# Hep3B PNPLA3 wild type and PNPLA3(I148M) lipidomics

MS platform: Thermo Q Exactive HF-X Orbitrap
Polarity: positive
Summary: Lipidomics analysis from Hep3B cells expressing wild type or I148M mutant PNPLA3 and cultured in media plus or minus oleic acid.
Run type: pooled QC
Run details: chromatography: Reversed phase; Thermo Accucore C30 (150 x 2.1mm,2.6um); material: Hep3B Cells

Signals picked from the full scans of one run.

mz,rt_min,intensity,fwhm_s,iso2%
593.5865,22.33,1.2e6,6,-
979.8938,22.33,1.2e6,3,-
998.0835,22.33,1.1e6,4,-
1038.9400,22.35,5.6e6,8,-
1040.9543,22.35,4.2e6,10,-
1009.8553,22.35,4.0e6,5,28
866.8525,22.35,2.3e6,5,18
577.5187,22.35,2.0e6,6,-
1959.8197,22.35,1.4e6,4,-
743.6775,22.35,7.6e5,192,-
1746.6063,22.35,6.3e5,5,-
661.6129,22.36,8.0e5,9,-
779.6677,22.36,7.8e5,5,-
512.3005,22.36,7.5e5,28,-
371.3152,22.36,5.9e5,34,-
1427.3279,22.38,3.5e6,4,55
724.6041,22.38,2.8e6,62,-
313.1431,22.38,1.3e6,108,-
800.7275,22.39,3.7e6,5,25
1328.2184,22.39,3.4e6,5,53
383.3667,22.39,2.0e6,8,-
243.2106,22.39,1.6e6,4,-
287.2729,22.39,1.3e6,4,-
391.2836,22.39,1.2e6,35,-
760.6717,22.39,1.2e6,28,-
259.2416,22.39,1.1e6,4,-
1617.5318,22.39,9.7e5,6,-
285.2421,22.39,9.0e5,21,-
229.1948,22.39,8.1e5,4,-
233.2261,22.39,7.1e5,4,-
273.2573,22.39,7.0e5,4,-
219.6496,22.39,6.6e5,4,-
313.2885,22.39,6.5e5,4,-
203.1793,22.39,5.9e5,4,-
1306.2374,22.41,5.2e6,4,57
746.6580,22.41,3.6e6,184,-
419.3152,22.41,3.5e6,51,-
1980.8383,22.41,1.9e6,4,93
338.3414,22.41,1.4e6,192,-
215.1794,22.41,9.5e5,4,-
214.3785,22.41,9.3e5,16,-
1005.8572,22.41,8.1e5,51,-
1021.9564,22.41,7.0e5,9,-
739.5707,22.41,6.9e5,149,-
219.2103,22.41,6.4e5,4,-
737.6946,22.41,6.2e5,4,-
217.1947,22.41,6.1e5,4,-
1363.2942,22.42,1.3e6,8,58
1012.9259,22.44,3.9e6,5,-
1641.5418,22.44,2.3e6,6,55
603.5343,22.44,2.1e6,5,-
1615.5244,22.44,1.6e6,7,-
504.0407,22.44,8.5e5,114,-
689.6436,22.45,4.8e6,10,-
1933.8059,22.45,1.5e6,5,109
747.6602,22.45,9.3e5,181,-
218.2113,22.45,7.7e5,20,-
1093.9938,22.45,7.5e5,5,-
971.7084,22.45,7.0e5,5,-
902.8165,22.47,5.1e6,4,-
876.8011,22.47,4.4e6,4,-
577.5186,22.47,3.2e6,6,-
1907.7876,22.47,2.2e6,5,92
850.7846,22.47,2.1e6,4,-
874.7847,22.47,1.8e6,4,-
848.7697,22.47,1.7e6,5,-
930.8473,22.47,1.0e6,4,-
954.2320,22.47,7.5e5,6,-
708.6085,22.47,7.0e5,97,-
1092.9882,22.47,6.5e5,6,-
1018.9362,22.48,7.6e6,5,28
985.8374,22.48,7.6e5,4,-
1006.9619,22.48,6.4e5,7,-
1028.9597,22.50,5.2e6,6,35
663.6283,22.50,3.5e6,7,-
1027.9111,22.50,1.0e6,168,-
438.3787,22.50,9.7e5,194,-
717.6117,22.50,9.6e5,157,-
1881.7692,22.50,7.1e5,4,102
551.5031,22.51,1.6e6,5,-
906.8853,22.51,9.1e5,7,-
710.6807,22.51,6.2e5,6,-
941.8506,22.53,6.3e6,5,27
992.9208,22.53,3.2e6,4,21
957.8250,22.53,1.8e6,5,26
211.1328,22.53,7.8e5,188,-
826.7430,22.54,2.2e6,5,22
1172.9583,22.57,5.9e5,5,-
996.9311,22.59,5.6e5,5,-
1283.0682,22.60,8.1e5,5,45
998.8924,22.63,8.9e5,5,73
1007.8989,22.65,1.2e6,7,29
703.6543,22.65,1.0e6,168,-
1058.9679,22.65,7.1e5,7,32
750.7120,22.66,2.5e6,5,-
760.6893,22.66,8.0e5,15,-
946.9154,22.68,2.3e6,6,36
1483.3902,22.68,1.1e6,4,66
1032.9520,22.68,8.8e5,6,39
663.6393,22.68,7.1e5,146,-
981.8830,22.70,1.9e6,6,-
1047.9285,22.70,1.6e6,6,26
1263.1862,22.70,1.3e6,5,47
1069.9875,22.70,1.1e6,7,26
1099.0002,22.70,6.7e5,6,-
920.9001,22.73,6.6e6,6,24
647.6333,22.73,1.5e6,7,11
577.5179,22.73,7.7e5,10,-
925.8552,22.73,5.8e5,6,-
1068.9868,22.73,5.8e5,15,-
955.8670,22.73,5.6e5,6,-
1092.9887,22.74,7.7e5,6,40
1212.9894,22.76,1.7e6,6,43
1436.3100,22.77,2.3e6,5,62
1076.0147,22.77,9.5e5,5,42
243.2111,22.77,5.8e5,6,-
894.8844,22.79,2.7e6,5,23
751.7109,22.79,1.5e6,7,-
621.6191,22.79,1.5e6,7,-
1066.9740,22.79,1.1e6,6,-
780.7223,22.79,9.9e5,6,-
1414.3337,22.79,6.6e5,4,80
1457.3742,22.80,1.2e6,8,84
1483.3910,22.80,6.0e5,5,-
750.7120,22.82,1.6e6,6,-
776.7275,22.82,1.5e6,6,16
760.6753,22.87,7.1e5,19,-
1021.9128,22.88,4.6e6,6,26
1072.9830,22.88,2.1e6,6,31
1037.8875,22.88,1.5e6,6,38
802.7423,22.88,8.1e5,7,-
1040.9565,22.88,7.5e5,6,-
603.5344,22.88,6.5e5,6,-
717.6736,22.90,1.0e6,7,16
1056.9886,22.90,8.0e5,6,-
995.8974,22.93,7.3e6,6,26
1046.9683,22.93,3.9e6,6,25
1011.8694,22.93,2.4e6,6,35
1032.9825,22.93,9.1e5,18,25
577.5188,22.94,1.0e6,6,-
691.6602,22.96,1.0e6,9,-
1379.3281,22.97,2.1e6,5,63
934.9159,22.97,7.8e5,6,-
969.8823,22.99,3.8e6,6,23
1020.9523,22.99,2.0e6,6,28
986.8578,22.99,7.4e5,4,-
760.6896,23.05,7.3e5,29,-
738.7123,23.07,6.3e5,6,-
1030.9738,23.08,1.7e6,15,-
1071.0047,23.12,2.2e6,6,32
1004.9580,23.16,3.8e6,9,29
1331.2497,23.19,2.1e6,6,58
1241.0208,23.19,8.1e5,6,45
948.9302,23.22,1.0e6,8,28
778.7442,23.22,9.0e5,6,-
978.9421,23.24,2.8e6,6,26
922.9148,23.30,7.0e5,7,-
1044.9893,23.33,4.8e6,15,27
1492.3703,23.36,2.5e6,6,69
779.7397,23.36,1.6e6,8,14
808.7536,23.36,1.3e6,7,21
1470.3952,23.36,8.6e5,5,75
726.6906,23.36,8.2e5,129,-
243.2109,23.36,6.1e5,5,-
215.1794,23.36,5.8e5,5,-
257.2263,23.36,5.8e5,6,-
1104.0448,23.38,1.5e6,5,33
757.6837,23.38,1.2e6,6,-
1514.4378,23.39,1.1e6,8,49
760.6743,23.39,6.7e5,14,-
1281.0516,23.41,3.2e6,6,44
1513.4373,23.41,6.7e5,5,-
1023.9283,23.42,7.2e5,7,27
778.7435,23.42,7.0e5,7,-
997.9128,23.53,7.7e5,6,31
369.3513,23.62,4.0e6,8,-
1435.3886,23.62,9.0e5,5,52
760.6758,23.63,5.9e5,5,-
1399.3118,23.74,9.0e5,6,65
1073.0201,23.80,8.2e5,14,33
1047.0043,23.88,8.7e5,15,-
1048.0071,23.92,6.4e5,15,-
1543.4840,24.03,5.1e6,6,71
780.7586,24.03,3.9e6,6,17
1548.4346,24.03,5.9e5,6,93
760.6759,24.05,6.5e5,15,-
1020.9873,24.18,8.0e5,7,39
369.3513,24.36,6.8e6,7,4
1491.4525,24.36,2.8e6,5,71
754.7433,24.36,9.6e5,6,-
760.6761,24.36,7.3e5,5,-
234.0971,24.57,1.1e6,165,-
760.6894,24.66,8.4e5,94,-
369.3513,24.78,8.6e5,9,-
271.1514,24.84,1.8e6,160,-
760.6750,24.98,5.8e5,4,-
1028.9151,24.99,6.8e5,145,-
213.0870,25.02,1.5e6,4,-
217.1045,25.02,1.3e6,175,-
441.2974,25.02,6.1e5,127,-
226.9516,25.04,5.4e6,5,-
294.9389,25.04,1.5e6,5,-
362.9263,25.04,1.2e6,5,-
430.9139,25.04,1.1e6,4,-
498.9013,25.04,6.4e5,5,-
215.1252,25.04,6.0e5,64,-
288.9221,25.05,1.3e6,5,-
272.9444,25.05,8.9e5,5,-
242.9255,25.05,8.9e5,5,-
220.9347,25.05,8.2e5,7,-
356.9093,25.05,5.9e5,5,-
249.1547,25.07,9.7e5,7,15
230.1239,25.08,1.8e6,7,15
211.0928,25.08,6.0e5,10,-
205.0748,25.15,6.1e5,13,-
246.1013,25.16,2.9e6,12,-
227.0702,25.18,4.3e6,15,1
316.0015,25.21,7.2e5,13,-
760.5847,25.23,2.5e6,9,13
786.6004,25.23,1.3e6,8,25
732.5533,25.23,1.1e6,8,-
758.5692,25.23,6.6e5,9,-
208.0393,25.28,1.9e6,25,-
